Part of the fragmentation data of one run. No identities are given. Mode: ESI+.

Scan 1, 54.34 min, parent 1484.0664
601.6378,100
602.6619,62
676.5259,4
693.7754,6
742.6047,81
743.6427,44
767.7009,5
768.6398,5
784.7380,5
792.8159,8

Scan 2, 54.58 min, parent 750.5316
266.2938,4
364.3466,76
365.3427,100
366.3577,48
385.3822,22
386.3762,43
387.3518,30
390.3768,5
731.7557,6
732.7021,43

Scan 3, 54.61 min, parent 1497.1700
731.6930,69
732.7081,57
745.8380,4
746.7133,5
766.6878,100
767.6766,83
780.7193,9
781.7148,7
949.7366,83
950.7418,88

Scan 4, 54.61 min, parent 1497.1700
713.7379,3
731.7159,69
745.7418,4
766.6907,100
767.4448,2
780.6975,9
869.8092,2
914.7598,3
949.7009,98
950.3777,2

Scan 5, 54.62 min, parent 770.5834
184.0338,93
185.0246,43
186.0243,37
187.0256,6
386.2770,6
528.4697,9
529.4689,9
629.6469,16
647.6511,9
727.5945,100

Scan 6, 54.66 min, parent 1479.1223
124.9999,11
160.0475,5
184.0730,100
185.0765,14
213.9008,5
568.4565,5
814.5964,6
928.6316,7
1222.1102,6
1414.0017,6

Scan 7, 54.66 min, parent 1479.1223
731.7487,64
732.8742,54
733.7964,35
746.7909,62
747.6934,100
748.7821,52
762.7687,20
930.2706,43
930.9746,55
931.8342,96

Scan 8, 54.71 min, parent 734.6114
124.9997,3
184.0731,100
185.0767,23
186.0775,18
187.0809,2

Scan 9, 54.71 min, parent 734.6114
183.9973,100
185.0127,30
185.9917,22
186.9639,3
715.9576,2
716.7317,14

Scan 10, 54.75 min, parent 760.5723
183.9885,100
184.9837,22
186.0027,9
462.4998,3
469.0513,3
548.7238,6
583.7214,3
730.8436,23
738.7686,2
751.3146,2

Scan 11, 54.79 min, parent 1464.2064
714.7966,3
731.7175,61
732.7163,100
733.7170,46
745.7688,2
746.7238,6
914.1154,3
914.8652,31
915.8004,70
916.8412,47

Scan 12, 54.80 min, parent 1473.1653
731.8045,81
732.8138,65
742.7739,100
743.7711,86
745.8488,4
746.8870,4
756.7965,9
757.8106,9
925.8401,94
926.8218,96

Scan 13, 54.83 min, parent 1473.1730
502.4788,1
713.7388,3
731.7584,76
742.7386,100
745.7538,4
756.7579,10
866.7382,2
914.9521,3
925.7812,100
1414.2279,2

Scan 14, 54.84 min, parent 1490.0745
731.7880,44
732.8591,75
733.8855,34
758.6934,59
759.7487,92
760.7920,61
772.7961,26
941.8064,37
942.8491,100
943.8800,78

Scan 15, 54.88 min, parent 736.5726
124.9996,4
184.0730,100
185.0766,24
186.0773,10

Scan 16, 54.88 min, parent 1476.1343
733.9579,7
734.6980,91
742.6974,100
743.6935,6
748.7025,13
756.6948,12
917.7252,8
925.7440,6
927.7836,5
1417.2418,6

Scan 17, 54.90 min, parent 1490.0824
731.7029,69
732.7346,55
743.7192,28
746.8044,42
747.7234,34
756.7747,53
758.7463,93
759.8473,71
941.8242,83
942.8810,100

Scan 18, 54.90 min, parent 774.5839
184.0318,30
185.0199,6
186.0998,2
292.3474,2
385.3505,34
388.3481,2
390.3544,100
633.6391,3
756.6967,14

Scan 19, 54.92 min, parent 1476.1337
734.7256,64
735.7214,96
736.7468,37
742.7365,67
743.7325,100
744.7220,47
749.7728,12
756.7649,9
757.7289,11
1419.3213,8

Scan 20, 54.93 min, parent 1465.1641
731.7279,62
732.7712,53
734.1304,6
734.7750,82
735.7286,67
746.7831,3
748.7770,10
749.8367,5
917.7601,100
918.7925,95

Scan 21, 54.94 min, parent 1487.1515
98.9838,5
104.1068,2
124.9996,13
184.0729,100
185.0765,18
186.0773,6
198.0888,1

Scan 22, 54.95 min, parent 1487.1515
742.7245,42
743.7335,100
744.7244,79
745.7239,39
756.8082,8
757.7761,18
758.7842,13
926.9503,6
927.8583,8
1428.2227,6

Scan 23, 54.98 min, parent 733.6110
184.0638,100
185.0806,25
186.1211,10
715.7276,16

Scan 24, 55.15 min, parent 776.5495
184.0730,100
198.0887,59
199.0925,12
293.3027,5
385.2732,34
386.2769,60
387.2797,41
390.2762,8
391.2794,13
392.2827,7

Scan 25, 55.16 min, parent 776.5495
184.0909,25
198.0474,19
385.4063,20
386.3139,31
387.3433,27
390.3430,64
391.3259,100
392.3065,54
733.6429,13
758.7146,34

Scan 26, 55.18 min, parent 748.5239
184.0412,9
185.0373,3
186.0612,2
198.0797,8
364.3400,100
365.1368,1
385.3639,46
607.7622,1
704.6281,1
730.7787,17

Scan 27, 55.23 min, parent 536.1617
147.0655,11
149.0447,67
221.0842,16
281.0509,100
299.0613,91
326.9655,15
341.0175,14
344.9762,30
359.0284,14
415.0367,37

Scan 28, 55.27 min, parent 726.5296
266.3223,3
269.2938,2
361.3539,21
362.3605,32
363.3935,16
364.3483,89
365.3515,100
366.3267,38
707.6926,25
708.6820,28

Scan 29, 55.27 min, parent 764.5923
104.1066,1
124.9995,3
127.0037,1
146.9815,2
184.0730,100
185.0767,42
186.0774,42
187.0810,9
188.0819,1
705.4817,1

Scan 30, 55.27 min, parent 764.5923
184.0391,100
185.0857,45
186.0640,46
187.0320,8
188.1630,2
498.4430,1
499.6545,1
581.7249,1
705.6234,25

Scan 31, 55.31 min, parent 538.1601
149.0447,100
151.0415,31
281.0510,88
282.0512,42
283.0482,94
299.0613,80
300.0619,40
301.0589,100
346.9742,40
417.0343,67

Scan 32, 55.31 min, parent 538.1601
281.1447,10
282.1327,6
283.1253,12
299.0797,4
300.0930,2
301.0937,5
417.1913,2
504.4400,4
505.2433,53
521.2144,100

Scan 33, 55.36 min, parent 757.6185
184.0406,100
574.6660,3
616.6800,2
697.5762,3
698.6256,12
739.8472,16

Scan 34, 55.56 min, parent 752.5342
362.3340,24
363.4409,18
364.3414,23
365.4066,42
366.3327,17
388.4052,18
390.3570,70
391.3832,100
392.4655,52
734.6960,45

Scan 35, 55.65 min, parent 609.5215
203.1162,14
269.1943,27
279.2691,59
285.2284,29
287.2165,24
305.2858,100
517.6042,25
535.6785,13
573.6924,11
591.6118,68

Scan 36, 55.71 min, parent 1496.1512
734.7383,62
735.7161,93
736.7277,45
749.7736,12
760.7119,63
761.7463,100
762.7379,44
774.6768,9
775.7413,17
1437.3571,9

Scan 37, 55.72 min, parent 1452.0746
364.3370,20
365.3024,21
390.3725,55
391.4158,19
701.7015,65
702.6766,21
750.9153,49
751.6833,100
752.6201,79
761.7778,26

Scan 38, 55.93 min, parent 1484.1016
742.7457,64
743.7943,100
744.5855,16
756.8334,11
757.9056,6
813.8406,6
867.7444,7
873.4182,9
885.2977,11
925.7323,9

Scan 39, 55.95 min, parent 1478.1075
717.6996,22
718.6974,88
734.7985,57
735.8041,60
742.7800,29
743.7953,34
744.7928,93
760.8749,100
761.7908,24
943.9127,20

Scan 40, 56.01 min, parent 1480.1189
718.6935,32
719.7654,17
720.7809,49
734.8223,15
735.7023,25
736.5792,17
745.8250,45
760.7046,100
761.8184,17
762.6553,15

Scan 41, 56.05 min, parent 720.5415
95.0850,1
109.1011,1
184.0728,33
185.0767,2
240.2415,1
265.2529,2
266.2550,2
577.5182,9
578.5206,14
579.5246,100

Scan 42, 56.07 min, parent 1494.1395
734.7214,96
735.7421,64
748.7831,14
749.7752,9
760.7886,100
761.7647,83
774.7794,13
775.8600,11
943.8473,9
944.8553,11

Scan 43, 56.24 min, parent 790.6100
124.9997,2
126.0024,1
184.0730,100
185.0766,30
186.0774,31
187.0813,6
731.5073,1

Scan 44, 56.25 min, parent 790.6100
184.0260,100
185.0074,36
185.9957,28
187.0627,5
550.5031,2
649.7486,2
731.6074,33

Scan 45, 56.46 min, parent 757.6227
183.9989,100
184.9047,3
502.4256,2
615.6186,3
616.6394,26
697.5677,5
698.5518,5
739.6688,11

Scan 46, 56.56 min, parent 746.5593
183.9707,100
184.9483,11
186.0310,2
481.4143,1
603.5681,6
604.6641,11
605.6224,75
703.5555,10
727.7576,3
728.7091,9

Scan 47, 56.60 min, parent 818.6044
184.0251,83
502.4086,3
503.5256,1
506.5543,3
552.4691,12
633.7959,3
676.2762,4
677.6807,100
758.6457,3
759.6875,3

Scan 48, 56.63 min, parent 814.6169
98.9838,2
124.9996,8
184.0730,100
185.0766,24
186.0773,12
187.0807,1

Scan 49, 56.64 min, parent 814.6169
183.9830,100
184.9848,28
185.9913,13
186.9916,2
673.6134,9
691.6862,2
755.6356,3
771.5696,11

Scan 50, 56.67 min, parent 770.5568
184.0470,17
184.9784,1
627.6933,7
628.7960,19
629.7255,100

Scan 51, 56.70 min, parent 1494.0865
707.6241,4
734.6709,98
735.7245,4
748.8217,19
759.8219,7
760.6755,100
761.6483,6
774.8414,12
917.7365,7
943.8529,7

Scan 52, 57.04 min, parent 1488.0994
603.6360,100
704.7481,6
718.8452,8
744.6305,71
769.8064,8
770.8401,6
784.8401,10
785.6671,8
967.7946,13
968.7507,14

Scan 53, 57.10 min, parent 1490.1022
603.6909,71
604.6854,100
605.7125,48
734.7585,10
744.6460,38
745.7596,63
746.7635,53
756.8085,9
771.9006,8
786.8013,8

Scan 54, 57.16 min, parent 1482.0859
603.7905,38
718.8503,25
719.9958,39
720.9165,50
721.8032,34
734.8265,95
748.7294,100
761.8569,52
762.8058,67
763.8611,40

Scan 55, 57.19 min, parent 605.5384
263.2821,78
264.2680,74
265.2544,22
267.3064,39
268.3141,41
319.3157,69
320.3474,100
321.3582,22
530.6770,44
548.7551,20

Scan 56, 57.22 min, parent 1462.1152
604.7454,17
718.7432,91
719.7834,42
721.8073,12
743.8445,25
744.8464,72
745.8538,100
760.1111,13
901.9327,46
1404.2509,13

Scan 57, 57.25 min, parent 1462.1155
577.7913,9
603.7458,23
718.7078,100
719.8152,39
720.8374,15
732.7445,15
742.7644,26
743.7668,38
744.7252,89
758.8419,20

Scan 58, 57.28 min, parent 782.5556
184.0590,44
184.8842,1
341.3711,2
599.7087,5
627.7189,100
641.7350,32
722.8232,1
723.6893,19

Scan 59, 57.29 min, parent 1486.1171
718.7057,88
719.7773,13
732.7228,10
766.7726,9
767.7605,11
768.7490,100
782.8094,17
901.8124,5
951.9102,7
1427.3503,8

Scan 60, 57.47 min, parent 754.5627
164.0082,7
184.0730,61
267.2879,5
364.2611,13
365.2642,17
366.2671,7
389.3047,55
390.3082,100
391.3112,78
613.5139,5

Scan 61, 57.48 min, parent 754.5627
184.0098,7
364.2993,82
365.3043,100
366.2932,48
389.3435,26
390.3563,50
391.3586,38
613.7296,10
735.6735,7
736.6893,37

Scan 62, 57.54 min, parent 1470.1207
577.5135,22
603.6177,23
718.7798,31
720.8668,82
721.7351,42
734.9046,52
735.7828,57
749.7818,41
750.7603,100
751.7391,25

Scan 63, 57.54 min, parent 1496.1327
719.6725,58
720.7359,84
748.6499,64
761.8550,53
762.7725,43
775.7393,100
776.8099,55
777.8042,50
778.9017,43
1437.2926,45

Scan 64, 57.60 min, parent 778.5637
184.0852,5
385.4041,26
386.3832,38
387.3820,12
390.4168,9
392.4188,98
393.3910,100
394.3854,24
759.7209,35
760.7378,20

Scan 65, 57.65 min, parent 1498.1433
718.8801,72
744.8467,39
746.9104,22
749.8032,15
754.7827,25
777.8381,18
780.7855,100
794.8984,16
901.7310,18
963.9192,32

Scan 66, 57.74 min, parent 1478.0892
718.7604,72
719.7803,64
733.9677,21
734.7568,100
735.6990,84
744.8037,98
745.7357,92
759.9407,21
760.7947,64
761.8298,62

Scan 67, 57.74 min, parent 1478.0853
718.7059,49
732.7269,9
734.6751,90
744.6953,100
748.7931,12
758.7454,14
760.6876,63
774.7977,11
776.5670,7
1419.2163,8

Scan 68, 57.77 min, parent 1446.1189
364.2658,2
603.6786,28
629.6636,11
702.7112,8
743.2621,3
744.7614,100
770.7269,6
967.0122,5
993.0679,2

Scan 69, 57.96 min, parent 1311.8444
604.8049,39
605.4410,17
928.7025,37
971.5308,17
1090.9958,100
1108.5219,14
1109.1653,18
1149.9343,17
1293.4401,12
1294.0912,89

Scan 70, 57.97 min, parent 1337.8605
768.6689,20
851.8275,14
954.9134,69
970.9813,19
972.0709,57
973.9473,14
1116.8605,90
1133.9626,25
1134.9000,37
1320.0491,100

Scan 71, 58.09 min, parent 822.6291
184.0053,100
184.9784,16
185.9546,4
508.3354,2
544.4310,4
639.7189,3
763.6010,11

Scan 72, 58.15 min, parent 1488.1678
720.8088,14
744.7491,100
745.7635,85
746.7508,98
758.7369,15
759.7744,10
760.7710,11
770.7404,13
927.8220,6
1431.2683,7

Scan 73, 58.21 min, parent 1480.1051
720.7037,100
721.8398,83
734.7626,40
735.8552,41
746.8303,29
747.8573,41
760.7065,81
761.8923,51
904.8644,22
943.8279,15

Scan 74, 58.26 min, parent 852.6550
183.9736,19
488.5377,7
587.7789,5
653.8201,5
711.6202,17
720.8214,8
721.8493,41
792.8863,6
793.8583,13
794.7930,100

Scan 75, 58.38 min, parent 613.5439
307.3803,54
308.3659,100
309.3792,49
356.1853,44
357.1344,51
358.2270,48
521.6361,22
538.6304,21
594.7139,31
595.6901,52

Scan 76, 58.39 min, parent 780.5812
124.9991,2
126.9951,2
184.0728,100
198.0879,2
387.2875,7
388.2926,16
389.2952,11
393.2947,4
453.4320,2
780.5867,9

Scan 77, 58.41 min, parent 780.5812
184.0106,47
388.3129,41
389.3598,28
392.3350,62
393.3331,100
394.3894,53
419.3663,31
611.5966,56
639.6036,76
762.7647,48

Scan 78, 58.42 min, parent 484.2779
154.9617,3
189.1474,3
203.1703,3
259.2798,4
269.2050,21
287.2193,37
330.3979,9
361.2874,2
441.2681,100
466.2310,5

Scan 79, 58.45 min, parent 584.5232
285.2503,21
311.2900,73
313.3211,96
339.3621,16
548.1989,1
549.6079,100
550.4755,2
565.1116,1
566.6705,10
567.6727,73

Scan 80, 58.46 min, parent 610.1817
149.0450,11
221.0845,26
239.0953,9
281.0515,15
285.0099,11
299.0620,13
355.0702,100
356.0704,24
400.9848,9
415.0374,11

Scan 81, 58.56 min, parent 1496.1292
627.7733,26
721.7017,37
734.7703,89
735.7207,27
746.7060,29
747.7969,55
748.6564,57
749.7191,55
762.8079,100
776.7474,29

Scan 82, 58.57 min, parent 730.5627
337.2705,15
338.2905,27
339.3218,15
390.3140,2
391.3692,3
392.3385,64
393.3472,100
394.3488,61
589.6004,6
712.6902,34

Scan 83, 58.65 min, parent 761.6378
184.0595,100
185.0630,25
186.0451,9
294.3325,4
295.3568,1
743.8224,16

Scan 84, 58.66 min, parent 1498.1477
605.7740,44
629.6747,54
734.7558,82
735.7397,46
746.6904,75
752.6674,36
762.9211,67
763.8074,100
764.7703,98
770.7009,63

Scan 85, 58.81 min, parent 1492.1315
605.6383,100
606.6483,93
607.2565,2
720.1854,2
721.8779,2
722.5987,1
746.6256,63
747.6660,57
772.8223,2
917.9778,1

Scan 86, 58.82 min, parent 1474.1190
587.9238,8
605.7778,100
728.8374,63
730.6835,6
742.8989,6
746.6579,55
770.8164,8
886.9429,12
913.0345,6
997.0341,22

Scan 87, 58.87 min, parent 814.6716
184.0471,100
185.0413,24
186.0414,9
753.8047,1
754.7205,5
755.7831,1
795.8502,15
796.8585,4

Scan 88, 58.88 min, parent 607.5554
247.2771,20
248.2706,19
249.2451,10
265.2836,100
266.2775,92
267.2838,47
268.2789,33
321.3615,13
322.3558,18
532.6904,25

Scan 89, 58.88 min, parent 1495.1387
605.7303,55
606.7391,100
607.7676,77
608.8159,29
732.8147,39
733.7618,37
747.7216,68
748.7939,53
762.8287,43
763.8595,44

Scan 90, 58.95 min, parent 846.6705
184.0047,19
526.4723,3
661.8002,3
705.7365,100
786.7950,1
787.7241,2
788.8467,15

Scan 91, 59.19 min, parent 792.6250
124.9998,3
146.9818,5
184.0732,100
185.0768,32
186.0776,30
187.0811,5
307.2995,1
609.5186,1
733.5142,5

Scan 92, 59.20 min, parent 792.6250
184.0528,100
185.0448,34
186.0417,27
187.0685,4
526.5251,2
609.7010,2
650.6810,1
651.7147,6
733.6898,39
748.6788,1

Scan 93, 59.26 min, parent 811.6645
184.0275,100
184.9839,6
627.8321,2
628.6281,7
629.6515,2
751.6823,4
752.6243,46
753.6751,13
793.7407,14
794.7435,11

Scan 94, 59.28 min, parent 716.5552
339.3712,27
353.4011,1
364.3648,4
378.3347,100
379.0105,3
392.3671,2
575.6490,2
698.7155,12

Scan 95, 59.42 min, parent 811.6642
184.0475,100
605.7833,1
627.6904,15
628.7736,9
751.6884,86
752.7001,41
793.8159,22

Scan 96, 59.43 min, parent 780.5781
146.9815,44
184.0729,100
387.2891,41
388.2921,73
389.2949,40
391.3197,20
393.2946,11
597.4769,14
721.5148,61
780.5859,34

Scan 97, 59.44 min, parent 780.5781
387.3778,15
388.3567,28
389.4026,18
390.4109,12
392.4000,58
393.3950,75
394.4148,39
639.7376,37
721.7458,100
762.7294,33

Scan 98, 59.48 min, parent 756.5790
146.9812,11
184.0729,100
363.2891,20
364.2923,36
365.2946,20
393.2946,4
394.2974,3
573.4843,8
697.4728,4
756.5715,5

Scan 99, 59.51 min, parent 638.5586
307.3519,10
308.3403,10
337.2889,9
338.3141,18
339.3091,21
340.3127,19
341.3175,13
603.6357,100
620.9620,13
621.6529,97

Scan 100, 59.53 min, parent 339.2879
81.0824,13
95.0632,18
97.0624,11
109.0787,18
121.0182,15
135.0467,23
149.0879,17
163.1311,10
247.2642,51
265.2654,100

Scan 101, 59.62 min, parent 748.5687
184.0391,93
185.0246,18
185.9976,6
364.3217,10
385.3780,5
605.7496,8
606.7813,15
607.7253,100
624.7257,31
730.6824,2

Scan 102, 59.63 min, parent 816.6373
184.0214,54
185.0150,15
186.0341,5
369.3091,4
505.2969,2
633.7373,3
675.6689,3
693.6510,7
757.6628,100
773.5932,10

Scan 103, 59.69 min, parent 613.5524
264.3157,5
269.3194,5
277.2062,7
287.3485,9
289.3621,10
305.3265,14
307.3085,100
539.6279,5
577.6672,7
595.6622,59

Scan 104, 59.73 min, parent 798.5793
183.9947,100
185.0014,17
186.0155,2
509.4946,2
528.4388,3
529.4884,4
655.7480,7
656.7281,39
657.7098,66
738.7032,2

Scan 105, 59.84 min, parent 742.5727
184.0181,100
365.3543,9
378.3279,28
390.3231,9
404.3605,15
406.3827,20
502.5208,8
601.6339,20
683.6390,12
724.7153,9

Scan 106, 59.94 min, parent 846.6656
183.9969,81
659.8075,8
660.9614,11
661.8510,57
704.8763,10
705.8108,68
786.8301,7
787.7687,10
788.8829,100
803.7590,13

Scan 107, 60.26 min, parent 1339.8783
282.3247,22
956.9441,42
974.9647,33
1055.6084,31
1118.9976,58
1135.4521,26
1137.0089,59
1177.9652,38
1205.9877,27
1322.0345,100

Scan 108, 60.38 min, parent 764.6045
184.0231,100
185.0092,23
186.0287,7
294.3528,44
295.3513,34
296.3310,8
449.4417,2
705.6454,10
720.8196,3
721.7628,3

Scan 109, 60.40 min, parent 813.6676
184.0131,100
184.9917,13
186.0003,4
628.7405,3
629.6653,5
752.6442,6
753.6532,29
754.7531,10
794.7465,6
795.7603,12

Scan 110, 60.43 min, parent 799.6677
184.0576,100
185.0522,8
186.1262,2
504.4810,2
657.8569,2
658.7930,4
659.8069,14
757.6921,3
781.8515,7
782.8364,11

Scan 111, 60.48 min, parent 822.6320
184.0099,100
185.0052,12
186.0056,3
552.5331,3
553.4796,5
554.4783,4
639.7760,2
681.7528,23
762.7419,27
763.7457,35

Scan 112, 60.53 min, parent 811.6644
184.0232,80
605.7280,2
627.7176,17
628.7065,12
670.8192,1
751.7124,100
752.6766,55
793.8130,15

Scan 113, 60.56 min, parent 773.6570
184.0076,100
185.0211,11
186.0425,1
478.5316,1
496.4235,12
633.8470,3
650.7050,3
731.6255,8
755.8145,5
756.7932,9

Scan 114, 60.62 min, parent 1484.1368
389.2999,28
392.3829,36
612.3024,21
639.6414,29
706.4733,18
719.7795,33
762.9441,20
778.8525,17
780.8611,48
781.7361,100

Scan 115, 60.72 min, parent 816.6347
184.0073,100
185.0270,27
186.0199,9
505.5493,1
525.4539,1
550.4846,1
633.7205,3
675.7448,2
757.6339,68
773.7271,1

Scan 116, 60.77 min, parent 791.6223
124.9996,4
184.0730,100
185.0766,29
186.0773,18
187.0807,2

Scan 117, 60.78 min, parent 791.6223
184.0023,100
184.9856,27
185.9900,12
526.5176,1
649.6180,2
650.6473,2
732.6609,1
747.5940,2
748.6998,1

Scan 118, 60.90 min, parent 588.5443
95.0850,3
106.0822,1
107.0859,1
236.2363,3
248.2368,35
250.2524,13
262.2526,100
266.2489,5
280.2631,15
283.2616,3

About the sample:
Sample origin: Papio anubis
MS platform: LTQ Orbitrap Velos (Thermo Scientific)
Material: fetal cardiac tissue
Project: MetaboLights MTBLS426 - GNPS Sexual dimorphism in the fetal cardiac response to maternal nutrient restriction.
